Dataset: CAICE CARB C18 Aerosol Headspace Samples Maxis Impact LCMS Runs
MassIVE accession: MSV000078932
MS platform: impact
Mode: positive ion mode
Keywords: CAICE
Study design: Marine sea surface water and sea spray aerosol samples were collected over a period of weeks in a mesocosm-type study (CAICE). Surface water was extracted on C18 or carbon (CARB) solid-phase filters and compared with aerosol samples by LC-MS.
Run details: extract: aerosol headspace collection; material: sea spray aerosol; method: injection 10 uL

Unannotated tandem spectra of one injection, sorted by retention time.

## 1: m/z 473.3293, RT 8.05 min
104.989 24
164.924 23
172.098 25
183.014 21
208.024 22
240.983 23
242.151 27
331.865 29
332.039 36
351.129 74
351.173 26
357.155 27
369.142 71
386.879 22
387.146 47
389.175 26
392.914 21
403.150 33
404.140 22
405.165 100
414.124 23
415.201 23
423.165 37
428.168 24
446.218 29
451.151 21
471.365 24
471.394 27

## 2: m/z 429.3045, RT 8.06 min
104.989 100
181.014 45
187.014 65
219.022 45
262.991 91
263.060 43
264.993 47
284.946 46
312.303 40
313.922 49
323.103 46
343.216 53
350.129 65
350.382 40
350.702 43
350.762 41
351.129 48
365.289 46
369.137 88
369.162 61
387.149 39
389.159 62
397.309 63
398.361 44
405.165 45
405.196 47
406.178 39
427.302 51

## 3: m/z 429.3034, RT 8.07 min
104.940 41
104.992 100
135.082 34
142.885 28
174.178 30
177.048 35
180.967 32
181.093 39
182.946 31
184.891 35
186.996 54
197.829 37
205.003 29
207.107 44
262.981 80
288.316 38
290.939 41
310.124 34
351.143 47
362.126 31
371.249 30
378.236 50
385.124 29
386.151 31
387.090 33
387.148 36
395.745 29
405.174 35

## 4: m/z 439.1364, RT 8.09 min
91.940 8
174.063 8
184.891 14
191.009 13
196.016 11
206.035 9
245.016 10
255.927 8
290.739 9
299.195 9
301.114 8
307.901 10
311.071 8
319.151 8
323.822 8
331.033 8
336.143 10
337.219 9
355.114 12
355.271 8
357.147 100
358.148 18
359.141 39
369.092 10
373.156 8
377.251 8
416.166 9
433.142 9

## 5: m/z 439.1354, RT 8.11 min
106.997 5
192.960 6
215.151 6
228.980 5
243.006 6
262.967 5
269.002 12
295.214 5
337.968 5
338.133 8
351.134 4
352.675 6
353.217 5
354.788 5
355.163 6
356.108 5
357.149 100
358.081 5
358.149 29
359.140 12
360.146 9
372.151 4
377.251 5
378.190 4
378.914 5
392.181 5
398.269 6
422.265 6

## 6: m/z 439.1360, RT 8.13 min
103.034 5
103.975 3
136.937 3
175.145 4
210.989 3
212.990 4
221.069 4
223.979 4
270.898 4
312.824 3
319.869 4
324.230 3
357.147 100
357.246 4
358.152 34
359.153 7
360.244 3
361.155 3
366.130 4
375.151 12
376.163 5
390.191 4
391.091 4
393.151 4
396.177 3
402.185 4
408.663 3
416.174 4

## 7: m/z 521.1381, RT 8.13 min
144.100 7
160.939 10
183.097 10
187.034 7
237.094 11
266.948 9
320.663 7
342.142 6
351.131 8
357.146 100
357.205 7
358.150 28
359.157 16
360.977 7
364.104 9
369.146 8
375.158 16
406.920 8
417.010 6
423.120 7
439.147 12
440.170 7
442.283 8
451.295 7
481.194 8
507.261 7
515.071 7
518.368 15

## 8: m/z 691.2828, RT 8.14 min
173.083 8
185.064 5
208.216 8
239.245 7
259.172 5
307.110 5
329.057 5
331.695 6
335.178 6
344.227 6
345.031 6
356.765 5
357.149 100
357.221 6
358.154 36
359.144 15
359.335 5
371.169 5
375.161 8
376.163 5
377.166 5
431.241 6
439.142 7
439.231 5
529.001 5
545.024 5
607.057 6
648.410 6

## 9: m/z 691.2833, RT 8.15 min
186.990 3
201.257 3
217.087 3
242.736 3
297.835 4
321.226 4
338.203 3
355.200 3
356.848 3
357.148 100
357.218 3
357.833 4
358.151 29
359.151 10
359.954 4
364.074 3
368.153 3
369.141 3
371.162 3
374.123 3
375.153 3
377.152 5
379.189 3
381.135 3
442.162 3
511.210 3
579.374 3
606.905 3

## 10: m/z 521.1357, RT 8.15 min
104.990 17
107.865 9
144.985 8
156.100 7
187.004 7
190.141 8
273.177 7
284.842 8
299.181 7
308.995 7
349.226 10
355.894 10
357.147 100
357.238 7
358.150 32
359.145 15
360.144 8
371.694 9
376.172 11
381.155 7
398.016 8
400.010 11
439.153 9
439.194 8
456.111 10
479.194 9
518.374 9
519.385 7

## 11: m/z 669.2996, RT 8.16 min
188.088 4
200.800 6
222.992 4
269.100 4
279.006 4
282.294 4
301.183 5
311.296 5
333.033 5
352.306 4
354.863 4
355.680 4
357.149 100
358.152 26
359.141 20
360.134 4
375.155 6
376.163 4
436.119 4
499.209 4
507.217 4
525.266 4
526.055 4
529.042 4
622.022 5
623.023 4
625.226 4
667.039 4

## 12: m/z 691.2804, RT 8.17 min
169.207 2
203.112 2
224.998 2
233.160 2
265.806 2
273.848 2
325.051 2
332.192 2
334.741 2
335.160 5
337.026 2
346.977 2
354.100 2
357.148 100
357.302 2
358.152 21
358.318 2
359.151 9
360.150 3
362.183 2
374.318 2
375.155 5
376.153 3
376.185 2
383.149 2
393.175 2
564.116 2
653.666 2
